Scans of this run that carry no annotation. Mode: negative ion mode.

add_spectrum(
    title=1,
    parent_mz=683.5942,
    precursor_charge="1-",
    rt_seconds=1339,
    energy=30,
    mz=np.array([61.9880]),
    rel=np.array([100.00])
)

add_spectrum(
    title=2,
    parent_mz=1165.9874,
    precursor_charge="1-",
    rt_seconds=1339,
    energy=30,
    mz=np.array([78.9242,78.9749,131.1507,147.0212,186.9707,223.0302,789.2477]),
    rel=np.array([79.25,74.02,87.94,100.00,77.98,95.70,97.51])
)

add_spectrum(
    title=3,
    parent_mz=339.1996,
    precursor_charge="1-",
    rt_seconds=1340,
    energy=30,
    mz=np.array([61.9879,91.0081,96.0127,99.0935,163.1124,183.0121,278.9889,301.2446,339.1994]),
    rel=np.array([2.08,0.85,0.89,0.81,0.94,4.86,1.10,0.92,100.00])
)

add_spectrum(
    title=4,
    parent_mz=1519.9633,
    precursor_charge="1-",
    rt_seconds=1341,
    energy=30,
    mz=np.array([53.9540,64.5811,78.9587,82.1164,85.3466,92.4343,93.3284,139.9224,152.9354,152.9958,279.2326,297.6275,348.6027,1512.9783]),
    rel=np.array([10.54,11.58,18.35,10.50,10.64,12.57,12.02,11.22,11.51,84.52,100.00,12.16,12.01,18.05])
)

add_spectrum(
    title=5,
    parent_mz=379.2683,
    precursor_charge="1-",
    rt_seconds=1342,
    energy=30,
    mz=np.array([53.5028,70.6409,91.8059,91.8109,182.8247,311.1707,333.2618,338.5859]),
    rel=np.array([9.56,12.71,24.05,19.73,14.58,100.00,24.48,13.93])
)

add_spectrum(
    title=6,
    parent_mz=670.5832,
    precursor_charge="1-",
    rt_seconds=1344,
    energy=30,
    mz=np.array([50.9321,57.0531,61.9879,125.1251,129.1406,155.1599,310.3133,336.3276,501.7372,618.5220]),
    rel=np.array([46.63,48.78,91.21,59.62,64.79,55.32,100.00,66.21,65.14,78.27])
)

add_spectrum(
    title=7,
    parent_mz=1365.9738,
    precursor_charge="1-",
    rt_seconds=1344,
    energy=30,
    mz=np.array([53.9719,232.0113,371.0842,474.7388,570.5164,629.4102,639.3190,712.7811,941.1331,1090.6586,1257.6991]),
    rel=np.array([57.32,74.17,80.47,85.16,75.29,79.98,84.91,83.84,82.57,87.45,100.00])
)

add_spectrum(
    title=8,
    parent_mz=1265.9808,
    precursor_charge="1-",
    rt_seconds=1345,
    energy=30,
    mz=np.array([152.8990,411.7689,990.4699,1111.6870]),
    rel=np.array([72.66,95.46,100.00,85.74])
)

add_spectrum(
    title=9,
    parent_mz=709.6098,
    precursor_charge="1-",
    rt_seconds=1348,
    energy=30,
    mz=np.array([61.9880]),
    rel=np.array([100.00])
)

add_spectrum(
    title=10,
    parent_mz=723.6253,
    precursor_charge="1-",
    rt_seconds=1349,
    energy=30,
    mz=np.array([61.9880,72.9846,75.0989,91.0067,273.9834,300.0340,308.2362,325.1923,485.4818,570.5193]),
    rel=np.array([100.00,5.03,4.79,4.93,5.83,6.00,6.78,6.68,6.48,6.33])
)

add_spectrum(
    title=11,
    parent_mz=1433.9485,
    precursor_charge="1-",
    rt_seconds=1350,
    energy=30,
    mz=np.array([78.9591,152.9962,265.2174,279.2341,370.2468,374.7087,405.8894,935.6829,1328.6617]),
    rel=np.array([25.24,18.64,28.74,100.00,16.24,17.04,16.04,17.43,24.04])
)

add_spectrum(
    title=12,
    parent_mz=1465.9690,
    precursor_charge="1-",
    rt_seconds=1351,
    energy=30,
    mz=np.array([330.3650,431.1501,617.9496,1333.4510]),
    rel=np.array([80.57,81.30,99.17,100.00])
)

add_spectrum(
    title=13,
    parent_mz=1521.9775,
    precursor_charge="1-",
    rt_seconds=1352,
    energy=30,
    mz=np.array([78.9589,91.8090,96.9693,152.9957,279.2327,305.2487,327.2336,415.2245]),
    rel=np.array([31.69,4.71,3.27,60.60,100.00,29.47,6.74,9.88])
)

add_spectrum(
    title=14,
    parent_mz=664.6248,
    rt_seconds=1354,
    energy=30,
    mz=np.array([91.8102,103.9802,134.5790,203.9920,281.1510,322.5904]),
    rel=np.array([100.00,20.46,23.45,22.19,26.20,22.53])
)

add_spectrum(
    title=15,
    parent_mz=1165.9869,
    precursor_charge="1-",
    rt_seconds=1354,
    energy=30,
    mz=np.array([139.9492,331.3089,531.3459,625.0234,671.4471,847.9630]),
    rel=np.array([74.95,86.33,85.35,88.13,86.91,100.00])
)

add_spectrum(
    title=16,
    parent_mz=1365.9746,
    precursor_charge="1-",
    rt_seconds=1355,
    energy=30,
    mz=np.array([51.2253,61.2726,86.3920,91.8043,91.8093,442.5795,540.2014,629.9139]),
    rel=np.array([35.94,44.46,47.66,53.96,100.00,47.19,50.34,53.37])
)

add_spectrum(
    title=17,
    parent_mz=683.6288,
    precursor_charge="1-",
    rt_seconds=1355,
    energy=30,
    mz=np.array([61.9880,67.0557,68.9832,188.0713,268.9318,316.0744,349.9552,452.0203,637.6192]),
    rel=np.array([100.00,16.77,15.78,20.91,19.52,19.85,22.58,26.12,94.48])
)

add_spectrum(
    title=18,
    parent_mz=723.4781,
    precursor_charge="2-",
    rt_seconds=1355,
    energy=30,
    mz=np.array([152.9957,279.2328,280.2370,415.2247]),
    rel=np.array([10.93,100.00,10.33,6.10])
)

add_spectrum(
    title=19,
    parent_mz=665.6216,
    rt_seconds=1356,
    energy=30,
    mz=np.array([53.9358,70.9389,93.0772,132.0852,262.0802,320.7294,534.9644]),
    rel=np.array([71.97,100.00,80.71,87.65,86.43,98.19,94.63])
)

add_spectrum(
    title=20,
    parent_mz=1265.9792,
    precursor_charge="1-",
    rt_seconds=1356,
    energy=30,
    mz=np.array([70.1662,88.1489,121.2334,196.6198,236.1095,257.4860,374.8756,609.5644]),
    rel=np.array([79.35,76.61,77.73,92.33,79.15,88.67,94.68,100.00])
)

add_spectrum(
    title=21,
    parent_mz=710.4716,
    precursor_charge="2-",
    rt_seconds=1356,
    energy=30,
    mz=np.array([59.3811,61.9880,67.5660,74.7098,75.9210,77.5690,96.0214,130.1405,169.5201,236.0918,253.2170,267.2335,279.2329,626.1214,683.6053,1418.4609]),
    rel=np.array([6.82,15.22,7.40,7.26,8.25,9.22,8.64,7.98,8.66,8.63,34.64,9.64,100.00,9.74,8.96,10.51])
)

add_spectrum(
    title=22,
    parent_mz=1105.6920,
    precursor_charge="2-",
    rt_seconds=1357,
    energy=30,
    mz=np.array([83.1443,86.2057,91.8046,91.8096,93.9683,117.2631,122.2849,123.7749,152.9957,162.7181,176.3463,273.4845,279.2326,280.2350,412.0863,414.2513,592.1132,643.3395,914.3124,974.1415,1098.7916,1119.5542]),
    rel=np.array([3.20,3.12,3.23,12.67,3.20,3.00,3.34,3.49,15.58,3.38,3.59,3.19,100.00,6.96,4.12,3.85,3.89,3.89,4.10,3.86,4.33,4.25])
)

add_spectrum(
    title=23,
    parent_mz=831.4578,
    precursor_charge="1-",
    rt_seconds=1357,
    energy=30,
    mz=np.array([50.0753,66.0791,70.9645,78.9588,102.0574,152.9957,253.8079,279.2330,293.9351,357.8470,831.4553]),
    rel=np.array([4.95,5.13,4.36,23.73,5.04,20.10,5.33,100.00,5.97,7.28,8.51])
)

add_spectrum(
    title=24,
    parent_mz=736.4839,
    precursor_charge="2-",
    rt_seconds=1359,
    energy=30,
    mz=np.array([50.2283,63.7353,87.5145,89.3224,91.8069,154.1898,220.0279,266.6741,279.2326,280.2356,293.1206,305.2480,343.0494,391.9135,612.0204,887.6907,1154.7340,1401.5387]),
    rel=np.array([5.31,6.46,6.82,7.34,7.50,7.54,6.65,7.23,100.00,11.22,7.57,30.25,7.06,6.51,7.53,7.92,8.02,7.93])
)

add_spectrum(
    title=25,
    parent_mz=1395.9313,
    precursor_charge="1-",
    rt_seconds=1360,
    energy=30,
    mz=np.array([55.9952,78.9589,96.1220,152.9959,227.2010,253.2167,279.2328,291.2506,1324.9105]),
    rel=np.array([5.30,25.32,5.97,47.05,46.73,10.21,100.00,6.34,8.27])
)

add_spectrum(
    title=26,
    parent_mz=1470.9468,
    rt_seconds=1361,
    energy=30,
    mz=np.array([78.9589,152.9960,168.2075,279.2330,279.2598,280.2366,311.1250,364.4085,394.7225,411.9199,415.2234,571.4265,620.8839]),
    rel=np.array([12.57,31.62,3.36,100.00,3.54,17.13,5.14,3.73,3.56,4.37,4.03,4.32,3.92])
)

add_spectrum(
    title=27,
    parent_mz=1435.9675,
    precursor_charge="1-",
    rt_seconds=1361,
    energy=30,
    mz=np.array([57.0397,78.9589,79.0699,84.0275,152.9962,267.2332,279.2329,982.4088,1048.7318]),
    rel=np.array([7.90,13.27,9.67,8.23,44.09,19.62,100.00,12.10,11.27])
)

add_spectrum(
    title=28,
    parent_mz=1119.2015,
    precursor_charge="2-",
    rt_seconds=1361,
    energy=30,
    mz=np.array([59.0448,60.4192,62.0747,63.4386,74.3437,89.6447,91.8076,105.5811,118.9131,139.6905,279.2314,305.2478,311.7076,388.5497,506.9517,532.1413,731.3168,1618.8373]),
    rel=np.array([12.05,11.17,11.36,11.65,14.01,12.72,58.84,13.81,13.83,13.99,100.00,20.43,13.71,16.91,15.14,20.57,18.10,19.58])
)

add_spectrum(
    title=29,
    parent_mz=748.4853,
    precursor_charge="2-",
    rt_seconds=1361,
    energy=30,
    mz=np.array([59.5543,62.1333,62.6269,66.7058,83.4159,95.4595,116.0844,134.3229,136.6154,141.9117,144.6735,152.9960,170.1998,181.7397,279.2333,281.2500,348.7954,559.2087,620.0635,694.1772,770.5099,1171.9490]),
    rel=np.array([10.02,8.98,10.78,9.27,10.47,10.69,9.77,9.84,9.26,9.98,11.11,10.38,12.79,10.24,100.00,20.62,12.43,14.38,13.79,13.42,11.96,13.81])
)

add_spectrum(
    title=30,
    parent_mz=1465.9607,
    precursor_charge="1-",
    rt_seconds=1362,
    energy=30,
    mz=np.array([56.0806,214.0774,270.7147,898.0867,1122.4904,1133.5043,1457.4456]),
    rel=np.array([66.02,88.92,85.60,92.68,96.19,100.00,91.02])
)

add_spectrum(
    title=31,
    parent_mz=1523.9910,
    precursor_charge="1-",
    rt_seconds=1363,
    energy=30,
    mz=np.array([53.6500,53.9799,55.6791,78.9590,113.8567,126.2805,152.9957,210.2263,279.2330,280.2360,302.6460,305.2474,307.2647,322.5404,415.2272,464.2990,1132.9607,1438.5332]),
    rel=np.array([3.05,3.54,3.14,30.15,3.72,3.80,46.09,3.99,100.00,5.97,4.42,24.32,8.49,4.29,4.09,4.36,5.99,4.80])
)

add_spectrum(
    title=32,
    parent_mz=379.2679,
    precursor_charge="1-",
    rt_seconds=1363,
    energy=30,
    mz=np.array([66.0705,67.4791,68.1085,70.8524,74.1779,91.8082,97.0800,118.7171,120.5665,210.5911,225.5763,283.4638,291.6612,328.5041,333.2610]),
    rel=np.array([21.72,20.47,17.76,17.20,21.68,49.71,21.79,22.00,22.35,20.37,26.20,21.72,22.63,22.28,100.00])
)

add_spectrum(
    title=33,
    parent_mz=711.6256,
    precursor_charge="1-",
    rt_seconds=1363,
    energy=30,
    mz=np.array([61.9880]),
    rel=np.array([100.00])
)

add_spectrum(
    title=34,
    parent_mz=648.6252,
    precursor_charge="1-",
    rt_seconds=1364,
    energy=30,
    mz=np.array([70.9051,84.9401,90.0066,110.9469,121.9318,157.9485,237.2218,255.2896,349.3449,392.3889,648.6296]),
    rel=np.array([12.78,15.33,12.44,13.34,13.61,14.36,23.29,15.31,16.93,100.00,95.80])
)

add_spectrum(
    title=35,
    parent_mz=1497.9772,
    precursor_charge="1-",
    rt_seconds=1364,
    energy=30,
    mz=np.array([78.9589,96.9694,152.9957,279.2328,280.2367,281.2484,415.2257,433.2352]),
    rel=np.array([24.04,4.11,44.70,100.00,5.94,17.05,10.50,3.71])
)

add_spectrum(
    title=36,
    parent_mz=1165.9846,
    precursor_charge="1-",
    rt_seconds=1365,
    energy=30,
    mz=np.array([81.9458,88.1204,149.0987,194.8640,362.0599,371.2819]),
    rel=np.array([87.21,83.35,89.31,100.00,99.61,93.90])
)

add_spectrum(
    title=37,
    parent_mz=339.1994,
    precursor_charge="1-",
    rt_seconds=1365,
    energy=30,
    mz=np.array([68.9037,163.1112,183.0120,239.7590,339.1995]),
    rel=np.array([1.20,1.85,5.84,1.56,100.00])
)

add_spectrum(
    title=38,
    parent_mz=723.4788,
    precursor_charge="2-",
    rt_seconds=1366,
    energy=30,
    mz=np.array([91.8084,152.9958,279.2328,280.2361,415.2250]),
    rel=np.array([10.86,8.73,100.00,10.31,6.41])
)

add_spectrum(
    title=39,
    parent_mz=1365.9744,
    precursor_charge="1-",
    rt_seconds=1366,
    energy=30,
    mz=np.array([58.9276,92.9459,122.0793,131.1668,279.0194,1202.5208]),
    rel=np.array([64.99,75.98,87.11,84.52,97.27,100.00])
)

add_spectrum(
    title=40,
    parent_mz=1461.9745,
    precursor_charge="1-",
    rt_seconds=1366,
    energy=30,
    mz=np.array([78.9590,125.8691,141.9757,152.9960,279.2328,451.1991,531.7592,786.9973,845.0078,895.8444]),
    rel=np.array([15.09,9.24,11.29,43.77,100.00,12.01,13.93,11.10,11.80,11.16])
)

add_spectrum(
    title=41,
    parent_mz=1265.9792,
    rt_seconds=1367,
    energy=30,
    mz=np.array([51.7037,53.2141,56.3665,64.2427,69.0114,110.0400,164.3639,176.6064,616.2146]),
    rel=np.array([81.49,68.80,67.92,83.94,74.90,80.08,88.67,85.25,100.00])
)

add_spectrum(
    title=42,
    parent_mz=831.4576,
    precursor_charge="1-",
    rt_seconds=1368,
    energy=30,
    mz=np.array([78.9588,152.9956,279.2326,280.2366,415.2248,505.5844,614.5674,665.7787,730.8361,773.9102,831.4484]),
    rel=np.array([22.39,29.86,100.00,6.62,18.63,5.17,5.51,5.85,5.02,4.94,8.03])
)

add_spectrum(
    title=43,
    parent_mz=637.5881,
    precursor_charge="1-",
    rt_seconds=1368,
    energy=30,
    mz=np.array([58.7299,59.0863,70.9878,254.2341,289.3933]),
    rel=np.array([75.63,77.64,85.89,100.00,96.39])
)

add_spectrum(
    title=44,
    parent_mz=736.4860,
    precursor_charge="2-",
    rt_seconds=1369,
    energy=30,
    mz=np.array([55.4524,59.8951,71.8910,111.7850,121.8579,130.7695,130.7812,138.3777,171.7202,183.6314,259.9528,267.0829,279.2331,319.9471,536.1942,992.3411]),
    rel=np.array([6.34,6.62,8.40,7.78,8.94,8.21,7.98,8.66,8.56,7.87,8.47,9.66,100.00,9.02,10.29,13.37])
)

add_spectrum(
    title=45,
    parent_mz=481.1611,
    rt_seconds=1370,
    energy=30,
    mz=np.array([116.0348,152.8999,340.7502,347.1759,409.3113,461.2949]),
    rel=np.array([8.92,16.42,10.75,68.60,100.00,39.14])
)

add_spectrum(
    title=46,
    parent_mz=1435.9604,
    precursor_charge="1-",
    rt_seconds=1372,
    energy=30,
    mz=np.array([78.9590,119.0224,126.0233,152.9962,267.2325,279.2320,289.9965,317.1598,396.1649,400.1571,429.8568,616.5710,865.6201]),
    rel=np.array([15.36,13.45,14.81,31.10,15.87,100.00,13.27,14.99,16.87,14.23,18.53,17.02,17.66])
)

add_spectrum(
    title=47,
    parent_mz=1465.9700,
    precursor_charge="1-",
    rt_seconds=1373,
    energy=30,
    mz=np.array([88.9580,113.9254,212.9553,278.0614,339.7697,404.8117,641.6861,1367.0088]),
    rel=np.array([79.64,76.66,83.11,87.94,78.08,94.29,93.07,100.00])
)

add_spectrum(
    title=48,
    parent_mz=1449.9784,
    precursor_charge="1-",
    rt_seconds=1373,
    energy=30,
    mz=np.array([78.9590,96.9695,152.9957,279.2328,280.2366,281.2486,415.2245,433.2335,695.4662,697.4809]),
    rel=np.array([22.07,3.56,36.72,100.00,5.45,21.36,11.04,4.97,4.68,5.00])
)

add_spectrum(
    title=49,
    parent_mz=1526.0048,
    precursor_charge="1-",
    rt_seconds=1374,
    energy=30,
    mz=np.array([52.5383,55.5992,70.3350,78.7304,78.9587,125.0365,146.0644,152.9955,158.7589,239.0603,279.2321,305.2494,307.2625,418.8807,842.6014]),
    rel=np.array([10.46,9.73,11.83,14.01,28.71,14.11,12.06,65.48,11.52,15.99,100.00,18.47,14.03,14.55,14.36])
)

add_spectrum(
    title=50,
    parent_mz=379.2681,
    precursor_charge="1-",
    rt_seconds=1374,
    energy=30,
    mz=np.array([55.7705,60.2707,89.6963,254.7388,333.2634,353.7326]),
    rel=np.array([39.43,38.77,40.04,43.46,100.00,47.44])
)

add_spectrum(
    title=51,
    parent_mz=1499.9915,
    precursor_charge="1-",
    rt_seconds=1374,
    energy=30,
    mz=np.array([78.9589,96.9693,152.9957,279.2328,280.2362,281.2488,305.2483,415.2238]),
    rel=np.array([32.91,3.73,55.91,100.00,7.59,36.52,7.27,10.31])
)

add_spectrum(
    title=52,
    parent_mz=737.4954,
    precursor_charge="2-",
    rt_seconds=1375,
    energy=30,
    mz=np.array([52.1024,56.2096,91.8079,100.2478,116.8317,149.3374,152.9953,207.9627,279.2325,280.2365,281.2483,305.2478,307.2644,512.3342,513.3356,543.9528,682.3224,692.6451,851.5437,1148.9869,1312.7513,1377.8517]),
    rel=np.array([5.02,4.76,6.74,5.47,5.48,6.12,15.03,8.40,100.00,12.56,30.52,11.01,6.96,6.76,7.91,7.70,7.79,10.84,7.46,10.77,7.93,7.11])
)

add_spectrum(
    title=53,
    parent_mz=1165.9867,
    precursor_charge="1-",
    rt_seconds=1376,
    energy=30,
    mz=np.array([193.0759,410.0605,573.2816]),
    rel=np.array([90.22,91.50,100.00])
)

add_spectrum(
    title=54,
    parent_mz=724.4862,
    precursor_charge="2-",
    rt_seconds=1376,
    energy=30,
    mz=np.array([91.8078,152.9956,279.2329,280.2359,281.2484,282.2497,415.2259]),
    rel=np.array([17.65,13.23,100.00,8.78,39.84,3.63,11.74])
)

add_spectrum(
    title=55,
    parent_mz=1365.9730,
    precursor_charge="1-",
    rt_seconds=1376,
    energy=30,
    mz=np.array([70.9115,281.5946,287.2900,746.7604]),
    rel=np.array([72.07,75.59,78.27,100.00])
)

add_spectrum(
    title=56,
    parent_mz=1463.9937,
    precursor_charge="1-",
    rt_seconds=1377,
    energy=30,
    mz=np.array([78.9589,152.9955,267.2325,269.8334,279.2333,295.2649,312.6597,577.6672,1034.9790,1187.2994,1259.4109,1317.7631,1333.9221]),
    rel=np.array([28.17,45.46,4.83,5.55,100.00,6.32,5.36,5.11,6.09,7.71,6.46,6.06,5.19])
)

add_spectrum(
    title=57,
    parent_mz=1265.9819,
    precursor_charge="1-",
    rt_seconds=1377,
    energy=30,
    mz=np.array([94.9950,248.1924,328.0086,577.5770,899.6259,1228.5331]),
    rel=np.array([93.65,90.58,86.87,85.94,93.65,100.00])
)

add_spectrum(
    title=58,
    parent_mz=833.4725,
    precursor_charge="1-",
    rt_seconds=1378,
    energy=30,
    mz=np.array([71.9653,78.9589,104.8513,120.9465,152.9961,183.1342,260.9966,279.2330,281.2483,446.3993,537.7204,709.3974,756.4307]),
    rel=np.array([21.14,42.19,20.28,21.91,92.48,22.81,25.95,100.00,100.00,26.66,25.15,26.73,28.34])
)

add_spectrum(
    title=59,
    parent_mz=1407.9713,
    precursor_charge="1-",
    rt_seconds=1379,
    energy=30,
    mz=np.array([53.9700,68.9050,78.9589,142.0363,152.9957,185.0269,239.2386,279.2324,316.2529,375.2310,791.3940]),
    rel=np.array([10.32,11.56,24.73,12.01,21.35,10.77,20.07,100.00,14.42,17.87,18.99])
)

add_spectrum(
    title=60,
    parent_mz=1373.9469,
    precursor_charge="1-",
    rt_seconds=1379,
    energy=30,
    mz=np.array([78.9590,152.9958,156.0327,179.0674,227.2012,255.2320,278.0276,281.2480,294.2425,318.0199,635.3090,716.2483,780.8325,938.4528,996.6606,1008.7107,1252.9788]),
    rel=np.array([88.96,89.60,36.96,43.36,46.26,100.00,44.41,73.58,46.66,51.03,48.63,53.42,54.00,56.74,59.23,52.59,47.51])
)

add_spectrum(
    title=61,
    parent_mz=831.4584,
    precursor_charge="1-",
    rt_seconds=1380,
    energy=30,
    mz=np.array([73.9013,78.9587,111.0303,152.9954,279.2327,831.4543]),
    rel=np.array([7.85,8.21,8.07,18.79,100.00,11.24])
)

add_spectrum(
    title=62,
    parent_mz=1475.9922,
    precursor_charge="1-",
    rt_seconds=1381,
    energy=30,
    mz=np.array([78.9589,96.9696,152.9957,279.2327,280.2362,281.2482,305.2486,307.2641,415.2254,433.2347,697.4794]),
    rel=np.array([28.81,5.00,51.37,100.00,8.47,25.22,19.30,5.51,9.61,4.17,3.57])
)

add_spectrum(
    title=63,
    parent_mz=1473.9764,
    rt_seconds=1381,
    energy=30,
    mz=np.array([78.9589,152.9957,279.2327,280.2369,281.2485,305.2477,415.2238]),
    rel=np.array([19.84,41.46,100.00,7.36,15.91,17.75,11.68])
)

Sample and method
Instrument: Thermo Q Exactive Orbitrap
Run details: method: negative mode; run type: pooled QC; treatment: Control Diet; chromatography: Reversed phase; Imtakt Cadenza CD-C18 (150 x 2.1mm, 3um); genotype: CHCHD10 S55L Het
Data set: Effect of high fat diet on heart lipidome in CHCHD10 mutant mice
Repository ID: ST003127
